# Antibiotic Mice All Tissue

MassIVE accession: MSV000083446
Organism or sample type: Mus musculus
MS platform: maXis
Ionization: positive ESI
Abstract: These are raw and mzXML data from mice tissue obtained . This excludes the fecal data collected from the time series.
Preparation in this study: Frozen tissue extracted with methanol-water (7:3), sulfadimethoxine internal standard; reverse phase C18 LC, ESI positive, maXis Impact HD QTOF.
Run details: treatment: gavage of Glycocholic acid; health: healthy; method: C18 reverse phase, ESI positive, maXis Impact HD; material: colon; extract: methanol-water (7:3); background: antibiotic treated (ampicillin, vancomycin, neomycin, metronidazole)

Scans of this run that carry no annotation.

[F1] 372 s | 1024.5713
Mass | height
----- | -----
86.0957 | 11
184.0749 | 15
216.0620 | 28
280.2582 | 40
311.2113 | 18
311.2594 | 350
312.2614 | 76
313.2598 | 16
314.2844 | 15
385.2716 | 14
391.2277 | 26
434.2640 | 188
435.2703 | 64
436.2696 | 14
452.1457 | 14
452.2765 | 999
453.1901 | 14
453.2804 | 266
454.2791 | 61
454.3292 | 11
455.2917 | 11
457.2320 | 10
494.3294 | 40
495.3269 | 25
496.3312 | 10
514.5349 | 10
516.3145 | 23
518.3313 | 11

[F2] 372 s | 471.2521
Mass | height
----- | -----
104.0878 | 29
104.1092 | 135
146.0021 | 27
148.9984 | 28
164.0120 | 57
184.0732 | 829
185.0771 | 62
186.0719 | 27
195.0015 | 43
204.1382 | 34
243.0249 | 29
299.2585 | 51
311.2559 | 104
311.3458 | 29
312.2595 | 28
333.2392 | 84
351.2587 | 60
374.8058 | 31
413.2112 | 120
429.1722 | 57
431.2184 | 999
432.2229 | 47
447.1898 | 116
468.3112 | 88
469.3098 | 138

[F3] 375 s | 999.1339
Mass | height
----- | -----
104.1044 | 101
105.1152 | 33
244.2678 | 23
313.2743 | 21
452.2660 | 24
494.3233 | 999
495.2864 | 77
495.3286 | 318
496.2841 | 27
496.3311 | 46
504.2988 | 30
516.3048 | 329
517.3087 | 118
518.3180 | 33
585.4308 | 25
597.4108 | 28
598.4150 | 33
987.6490 | 497
988.6436 | 208
989.6331 | 86
997.6313 | 85

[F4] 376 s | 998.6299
Mass | height
----- | -----
104.1077 | 125
177.0232 | 32
184.0704 | 34
458.2268 | 31
476.3150 | 36
494.3246 | 999
495.3263 | 328
496.3312 | 67
504.2906 | 77
504.3361 | 31
516.3036 | 342
517.3038 | 131
987.6442 | 319
988.6401 | 181
989.6589 | 78
998.6329 | 116

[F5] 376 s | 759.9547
Mass | height
----- | -----
104.1070 | 418
147.0781 | 45
184.0739 | 556
439.2254 | 38
457.2398 | 114
476.3086 | 45
482.3170 | 64
494.3210 | 173
506.2989 | 47
516.2357 | 61
516.3055 | 999
517.3082 | 89
697.2350 | 38
724.4233 | 40

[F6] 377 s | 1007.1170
Mass | height
----- | -----
104.1077 | 170
440.2799 | 34
457.2350 | 31
494.3200 | 249
495.3306 | 114
496.3284 | 33
508.3316 | 28
516.3062 | 999
517.3131 | 164
518.3047 | 38
519.2125 | 22

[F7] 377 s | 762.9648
Mass | height
----- | -----
104.1063 | 468
105.1092 | 61
184.0734 | 196
235.1048 | 55
457.2331 | 166
476.3091 | 63
483.3202 | 42
494.3263 | 205
495.3287 | 52
514.3069 | 42
516.1983 | 43
516.3076 | 999
517.3116 | 279
518.2358 | 47

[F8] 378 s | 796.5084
Mass | height
----- | -----
104.1076 | 536
105.1127 | 25
106.1128 | 45
127.0820 | 23
163.1402 | 24
184.0727 | 83
195.1199 | 27
240.0999 | 29
312.2456 | 25
316.0926 | 24
457.1625 | 44
457.2275 | 472
458.2291 | 69
494.3102 | 78
495.3284 | 29
512.1442 | 25
513.2842 | 23
516.2234 | 33
516.3074 | 999
517.3095 | 251
518.3115 | 30

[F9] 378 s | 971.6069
Mass | height
----- | -----
104.1078 | 146
105.1086 | 16
184.0750 | 205
476.3123 | 41
477.2790 | 15
482.3277 | 115
482.4778 | 16
483.3146 | 32
494.3221 | 999
495.1748 | 14
495.3242 | 267
496.3260 | 34
516.3104 | 74
925.3708 | 15

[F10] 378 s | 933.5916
Mass | height
----- | -----
104.1036 | 85
184.0711 | 132
338.2831 | 35
476.3044 | 92
477.3145 | 55
492.9036 | 43
494.3257 | 999
495.3265 | 225
496.3203 | 70
516.3031 | 130
517.3012 | 43

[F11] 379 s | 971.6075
Mass | height
----- | -----
104.1072 | 161
184.0726 | 299
411.0438 | 20
462.2539 | 21
476.3156 | 36
482.2816 | 40
482.3219 | 136
483.3271 | 33
494.2451 | 35
494.3237 | 999
495.3285 | 197
496.3117 | 26
496.3369 | 33
516.3016 | 118

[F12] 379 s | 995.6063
Mass | height
----- | -----
104.1086 | 161
184.0472 | 42
184.0742 | 80
187.1461 | 38
276.0959 | 33
311.2600 | 30
457.2399 | 68
476.3208 | 79
483.3260 | 53
494.2448 | 59
494.3249 | 999
495.3274 | 319
496.3393 | 56
497.3217 | 31
504.3005 | 162
505.2946 | 60
516.3045 | 534
517.3041 | 143
518.3144 | 32
597.4152 | 49
988.6506 | 31

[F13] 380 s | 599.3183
Mass | height
----- | -----
98.9839 | 133
107.0860 | 47
110.1031 | 47
121.1049 | 66
123.1181 | 78
135.1196 | 121
153.1384 | 47
155.0094 | 603
165.1661 | 51
166.1811 | 50
191.1039 | 48
205.1941 | 56
247.2473 | 51
266.2555 | 54
281.0341 | 47
313.2445 | 67
321.2809 | 49
322.0091 | 55
335.0835 | 90
339.2884 | 999
340.2907 | 308
341.2917 | 140
426.2475 | 53
429.6647 | 61
457.1900 | 60

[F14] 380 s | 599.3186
Mass | height
----- | -----
95.0834 | 71
98.1037 | 25
98.9846 | 89
101.0554 | 25
104.1102 | 32
109.1009 | 24
120.0842 | 24
123.1141 | 39
135.1176 | 66
136.0440 | 22
146.9900 | 38
149.1283 | 23
151.0853 | 28
153.1239 | 23
155.0108 | 270
173.0187 | 78
173.0780 | 23
189.1599 | 25
247.2394 | 29
248.2472 | 30
261.0374 | 82
265.2540 | 53
283.9980 | 22
299.0438 | 27
304.9295 | 28
317.0560 | 34
318.0627 | 32
322.0152 | 27
335.0819 | 36
338.2755 | 28
339.2892 | 999
340.2906 | 218
357.2963 | 23
427.3068 | 26
494.3231 | 29

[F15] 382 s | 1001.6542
Mass | height
----- | -----
104.1071 | 195
184.0730 | 999
185.0756 | 88
337.2700 | 26
385.2687 | 36
446.2281 | 18
464.3122 | 42
478.2985 | 42
480.3345 | 45
482.3230 | 754
483.3276 | 220
484.2853 | 18
484.3337 | 37
485.3266 | 24
494.3227 | 26
495.3359 | 24
496.3408 | 26
502.3224 | 23
504.3068 | 149
505.2981 | 49
516.2998 | 47
517.3224 | 29
518.3185 | 20
520.2365 | 18
520.3405 | 872
521.2910 | 33
521.3392 | 294
522.2642 | 25
522.3485 | 88
526.2880 | 86
534.3431 | 20
542.3206 | 37
623.4380 | 23
665.3803 | 17
997.6176 | 17
1001.6553 | 132

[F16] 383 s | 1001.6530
Mass | height
----- | -----
104.1070 | 152
105.1115 | 35
184.0727 | 999
185.0762 | 62
269.2276 | 32
313.2633 | 31
337.2776 | 56
361.2752 | 37
385.2717 | 44
445.2340 | 56
464.3148 | 30
478.2887 | 98
479.2958 | 30
480.3403 | 46
482.3213 | 578
483.3304 | 200
484.3202 | 42
494.3304 | 53
500.2777 | 62
501.2812 | 52
502.2919 | 203
503.3008 | 103
504.3076 | 306
505.3013 | 89
516.2991 | 38
520.2621 | 37
520.3403 | 697
521.3416 | 256
522.3397 | 63
525.2859 | 34
526.2884 | 226
527.2906 | 74
542.3170 | 36
623.4413 | 30
624.4340 | 33
1001.6579 | 150

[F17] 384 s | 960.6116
Mass | height
----- | -----
104.1079 | 83
184.0714 | 105
338.2733 | 12
464.3116 | 39
478.2894 | 31
479.2981 | 25
480.3567 | 39
481.3377 | 13
482.3235 | 999
483.3274 | 246
484.3229 | 43
496.3454 | 13
585.4362 | 14

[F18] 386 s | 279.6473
Mass | height
----- | -----
104.1062 | 281
112.9913 | 184
118.9262 | 87
125.0022 | 125
131.0045 | 104
136.9322 | 112
149.0147 | 64
154.9396 | 104
158.9329 | 47
162.9471 | 260
166.0583 | 70
172.9491 | 99
180.9561 | 79
181.0240 | 157
184.0725 | 999
185.0720 | 100
190.9682 | 115
192.9583 | 123
198.9643 | 143
210.9342 | 50
210.9688 | 106
214.9316 | 59
214.9525 | 70
216.9800 | 166
217.0756 | 45
228.9732 | 298
240.1057 | 62
258.0385 | 72
273.0173 | 95

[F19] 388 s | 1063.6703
Mass | height
----- | -----
104.1077 | 652
105.1107 | 28
184.0738 | 149
277.2155 | 21
462.2791 | 19
476.2804 | 27
478.2934 | 23
483.2481 | 81
502.3202 | 30
520.2435 | 42
520.3362 | 811
521.3452 | 269
522.3467 | 65
523.3447 | 25
542.2184 | 24
542.3215 | 846
543.2405 | 24
543.3276 | 250
544.2339 | 25
544.3383 | 999
545.2936 | 29
545.3460 | 234
546.3455 | 92
558.3524 | 28
559.3532 | 19
566.3164 | 36
567.3262 | 33
568.3399 | 74
569.3345 | 22
623.4384 | 45
647.4440 | 27
764.3336 | 20
778.5245 | 23
1061.6508 | 133
1061.7328 | 25
1063.6710 | 299

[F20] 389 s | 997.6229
Mass | height
----- | -----
104.1085 | 136
184.0733 | 408
313.2716 | 38
314.2821 | 45
454.2966 | 82
478.3026 | 89
479.3271 | 60
483.2538 | 56
484.2502 | 68
494.3275 | 45
520.3396 | 999
521.2859 | 68
521.3411 | 409
522.3538 | 47
542.3196 | 652
543.3204 | 288
544.2792 | 64
544.3422 | 632
545.3420 | 154
546.2903 | 40
546.3350 | 67

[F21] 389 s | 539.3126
Mass | height
----- | -----
86.0453 | 12
86.1005 | 18
104.1061 | 458
109.1028 | 14
130.0889 | 21
146.9798 | 71
155.0102 | 19
176.9792 | 11
184.0728 | 74
185.0849 | 13
219.0612 | 15
298.7090 | 11
311.2574 | 22
337.2698 | 30
338.2790 | 12
351.3030 | 11
357.3045 | 12
359.9645 | 14
360.2567 | 12
363.1935 | 11
363.2866 | 17
439.2087 | 15
474.1742 | 11
475.2029 | 18
483.1537 | 26
483.2477 | 999
484.2579 | 89
485.3247 | 15
502.3251 | 18
520.2758 | 18
520.3401 | 13

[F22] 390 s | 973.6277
Mass | height
----- | -----
104.1076 | 120
184.0748 | 145
313.2723 | 305
314.2498 | 30
314.2742 | 83
315.2793 | 33
449.2719 | 37
454.2921 | 58
459.2217 | 28
467.2934 | 27
473.1738 | 27
492.2926 | 29
494.3201 | 28
496.3574 | 26
498.2552 | 28
503.0473 | 26
508.3296 | 31
520.3406 | 999
521.3449 | 236
522.3484 | 48
524.2591 | 34
542.3182 | 43
544.3345 | 43

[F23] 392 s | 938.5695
Mass | height
----- | -----
104.1043 | 20
155.0160 | 18
184.0735 | 35
199.0650 | 15
216.0632 | 82
282.2640 | 37
313.1846 | 20
313.2245 | 32
313.2711 | 908
314.2769 | 221
315.2807 | 25
339.2891 | 18
393.2465 | 83
395.2511 | 25
434.2681 | 17
436.2810 | 332
437.2847 | 68
438.2994 | 15
441.2419 | 18
454.1957 | 22
454.2903 | 999
455.2600 | 47
455.2975 | 265
456.2503 | 22
456.2964 | 50
476.2733 | 79
477.2699 | 27
478.3391 | 17
484.2802 | 35
518.3073 | 24
542.3135 | 15

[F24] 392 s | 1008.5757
Mass | height
----- | -----
104.1067 | 75
106.0490 | 240
155.0097 | 77
184.0725 | 577
185.0752 | 135
239.2369 | 53
260.0559 | 111
265.2364 | 63
266.2557 | 52
339.2298 | 62
339.2894 | 999
340.2894 | 249
352.2895 | 56
419.2576 | 350
420.2606 | 70
437.2707 | 50
454.2848 | 78
459.2449 | 70
476.2697 | 61
496.2976 | 52
496.3403 | 263
497.3460 | 53
506.2881 | 387
507.2875 | 115
508.3359 | 219
509.3345 | 103
518.3130 | 71
520.3371 | 264
521.3553 | 64
524.2953 | 663
525.2994 | 261
526.2873 | 69
544.3392 | 77
546.2657 | 69
585.1846 | 63
1004.6730 | 53

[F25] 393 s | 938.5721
Mass | height
----- | -----
106.0458 | 12
124.0189 | 11
155.0088 | 20
171.1251 | 11
184.0761 | 31
198.0555 | 20
216.0617 | 40
282.2788 | 74
283.2861 | 16
300.2938 | 11
313.2113 | 17
313.2716 | 723
314.2321 | 13
314.2763 | 149
315.2779 | 28
393.2406 | 91
394.2433 | 30
436.2802 | 327
437.2867 | 55
454.1907 | 19
454.2928 | 999
455.2965 | 257
456.3009 | 41
459.2511 | 18
476.2744 | 34
477.2808 | 14
482.3198 | 13
496.3432 | 19
518.3282 | 40

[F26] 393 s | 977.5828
Mass | height
----- | -----
104.1112 | 12
106.0489 | 13
184.0733 | 800
185.0758 | 36
198.0564 | 19
216.0643 | 37
282.2812 | 20
313.2726 | 332
314.2729 | 110
339.2900 | 44
340.2915 | 22
393.2356 | 54
419.2600 | 34
420.2551 | 12
436.2177 | 19
436.2807 | 208
437.2846 | 67
454.2926 | 999
455.2956 | 299
456.2831 | 15
476.2764 | 13
478.3233 | 36
483.3287 | 13
494.3210 | 13
495.3364 | 11
496.3364 | 613
497.3437 | 105
506.2828 | 18
508.3362 | 13
518.3191 | 62
519.3290 | 16
520.3390 | 147
521.3421 | 84
524.2951 | 52
525.2992 | 12
526.3003 | 21

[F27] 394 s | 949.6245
Mass | height
----- | -----
184.0729 | 729
185.0775 | 45
478.3317 | 24
496.3390 | 999
497.3429 | 260
498.3449 | 42

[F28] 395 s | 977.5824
Mass | height
----- | -----
104.1079 | 53
184.0738 | 781
185.0776 | 34
216.0582 | 41
282.2808 | 31
313.2736 | 438
314.2800 | 75
339.2916 | 31
340.2944 | 12
393.2266 | 29
394.2512 | 16
419.2535 | 24
436.2844 | 217
437.2876 | 62
438.2821 | 18
454.2114 | 23
454.2934 | 999
455.2969 | 258
456.3030 | 52
476.2777 | 16
478.3362 | 27
482.3235 | 16
496.3399 | 723
497.3480 | 153
498.3467 | 21
506.2895 | 35
518.2416 | 13
518.3210 | 49
519.3263 | 39
520.3408 | 142
521.3361 | 62
522.3340 | 28
524.2574 | 21
524.2983 | 65
526.2983 | 17
530.3422 | 14

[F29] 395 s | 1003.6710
Mass | height
----- | -----
104.1075 | 88
184.0179 | 29
184.0733 | 999
185.0743 | 143
186.0818 | 32
265.2520 | 23
325.2639 | 20
339.2859 | 167
352.2943 | 31
436.2746 | 30
454.2951 | 29
476.2930 | 23
477.2719 | 22
478.3246 | 23
480.3068 | 26
490.3364 | 25
496.2515 | 21
496.3372 | 521
497.3419 | 187
498.3479 | 47
506.3605 | 139
507.3799 | 21
508.3391 | 273
509.3381 | 82
510.3449 | 23
517.3211 | 24
518.2494 | 24
518.3210 | 248
519.3250 | 53
520.3369 | 76
546.2764 | 60
546.3500 | 171
547.3597 | 91
548.3579 | 24
599.4373 | 25
1003.6761 | 146

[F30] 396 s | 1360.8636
Mass | height
----- | -----
313.2737 | 26
436.2812 | 24
454.2925 | 999
455.2180 | 20
455.2943 | 167
456.2942 | 36
497.3562 | 13
907.5734 | 122
908.5815 | 88
909.5978 | 15

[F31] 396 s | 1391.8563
Mass | height
----- | -----
184.0721 | 24
412.1641 | 15
436.2849 | 36
437.2819 | 14
454.1458 | 21
454.2072 | 26
454.2928 | 999
455.2960 | 273
456.2983 | 29
476.2712 | 22
480.3087 | 71
481.3125 | 46
482.3243 | 27
496.3388 | 119
497.3434 | 29
907.5811 | 90
908.5749 | 61
909.5873 | 36
934.5432 | 14
935.6397 | 13
938.5754 | 16

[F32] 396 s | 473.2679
Mass | height
----- | -----
83.0501 | 26
120.9654 | 31
145.9986 | 47
176.9940 | 75
195.0055 | 137
195.9732 | 27
234.9989 | 33
238.0521 | 27
313.2248 | 38
313.2752 | 267
314.2482 | 28
340.3640 | 29
353.2697 | 98
364.9713 | 34
415.2160 | 115
433.2319 | 999
434.2327 | 35
450.1995 | 36
467.2118 | 35

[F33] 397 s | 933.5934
Mass | height
----- | -----
142.0251 | 12
155.0112 | 21
184.0706 | 27
199.0524 | 12
216.0588 | 19
239.2315 | 13
258.1112 | 11
309.2921 | 12
313.2728 | 196
314.2704 | 71
338.2685 | 12
339.2265 | 29
339.2904 | 999
340.2932 | 225
341.2953 | 76
393.2415 | 16
433.2339 | 36
434.2388 | 12
436.2835 | 77
437.2866 | 27
454.2421 | 31
454.2933 | 423
455.2967 | 120
462.2982 | 29
476.2770 | 71
477.2743 | 31
478.2874 | 37
480.3093 | 239
481.3107 | 69
482.3177 | 12
519.3285 | 12

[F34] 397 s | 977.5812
Mass | height
----- | -----
104.1083 | 40
184.0739 | 297
185.0751 | 27
313.2740 | 65
314.2789 | 35
393.2466 | 13
436.2760 | 46
437.2896 | 10
454.2951 | 173
455.2938 | 36
478.3248 | 26
482.3221 | 13
496.2257 | 12
496.3387 | 999
497.3430 | 258
498.3507 | 34
518.3273 | 58
519.3347 | 15
520.3361 | 27
521.3358 | 17
524.3003 | 18
525.2939 | 12

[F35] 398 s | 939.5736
Mass | height
----- | -----
170.0607 | 77
216.0240 | 64
216.0633 | 76
282.2739 | 76
283.2735 | 110
313.2327 | 118
313.2720 | 838
314.2876 | 240
339.2934 | 184
340.2910 | 324
341.3122 | 70
393.2415 | 117
436.2800 | 372
437.2804 | 53
454.2937 | 999
455.3064 | 216
456.3058 | 77
459.2497 | 100
476.2772 | 128
477.2771 | 74
480.3015 | 67
481.3106 | 73
482.3133 | 74
496.3368 | 60
518.3066 | 115
518.3397 | 78
520.3481 | 57
583.2718 | 49

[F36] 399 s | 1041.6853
Mass | height
----- | -----
87.0923 | 16
104.0927 | 52
104.1068 | 244
105.1082 | 16
184.0725 | 315
459.2482 | 28
478.3238 | 42
479.3314 | 16
496.2781 | 42
496.3394 | 999
497.3435 | 369
498.3008 | 19
498.3500 | 62
499.3545 | 26
510.3409 | 16
518.3356 | 120
519.3334 | 40
528.3467 | 26
530.3404 | 24
544.3311 | 21
546.2186 | 22
546.3526 | 956
547.3531 | 309
548.3841 | 47
560.3618 | 28
599.4188 | 23
599.4554 | 21
600.4228 | 23
649.4451 | 63
650.4686 | 28
958.4958 | 15
1039.6647 | 23
1041.6794 | 453

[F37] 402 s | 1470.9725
Mass | height
----- | -----
496.3388 | 150
497.3433 | 32
599.4329 | 14
991.4459 | 21
991.6701 | 999
992.6738 | 576
993.6738 | 189
994.6821 | 53

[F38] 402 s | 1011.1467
Mass | height
----- | -----
104.1077 | 137
105.1100 | 46
106.1094 | 12
184.0724 | 19
459.2414 | 17
478.3228 | 16
496.2338 | 16
496.3392 | 999
497.3439 | 312
498.3430 | 64
510.3430 | 22
518.3207 | 899
519.2428 | 16
519.2782 | 26
519.3243 | 212
520.3149 | 17
520.3438 | 16
534.2870 | 19
991.6808 | 37

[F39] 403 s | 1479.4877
Mass | height
----- | -----
230.2512 | 42
496.1600 | 45
496.3393 | 851
497.3485 | 232
518.3111 | 66
519.3293 | 97
520.3312 | 51
522.3542 | 153
523.3630 | 119
546.3740 | 51
975.6277 | 84
991.6766 | 999
992.6750 | 543
992.9986 | 41
993.5427 | 58
993.6918 | 155
994.4750 | 47
997.5706 | 44
997.6458 | 56
998.6591 | 43
999.6473 | 72
1001.6854 | 115
1015.7126 | 44
1017.7019 | 101
1018.6814 | 51
1019.6697 | 67
1454.9667 | 50

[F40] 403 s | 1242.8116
Mass | height
----- | -----
104.1051 | 61
478.3218 | 31
496.1447 | 27
496.2664 | 37
496.3401 | 999
497.2811 | 28
497.3403 | 277
498.3450 | 116
518.3430 | 62
522.3564 | 40
544.3629 | 27
546.3619 | 48
600.4452 | 31
759.5686 | 26
991.6774 | 206
992.5914 | 35
992.6907 | 72
993.6794 | 62
1013.6657 | 138
1014.6628 | 87
1017.6827 | 42
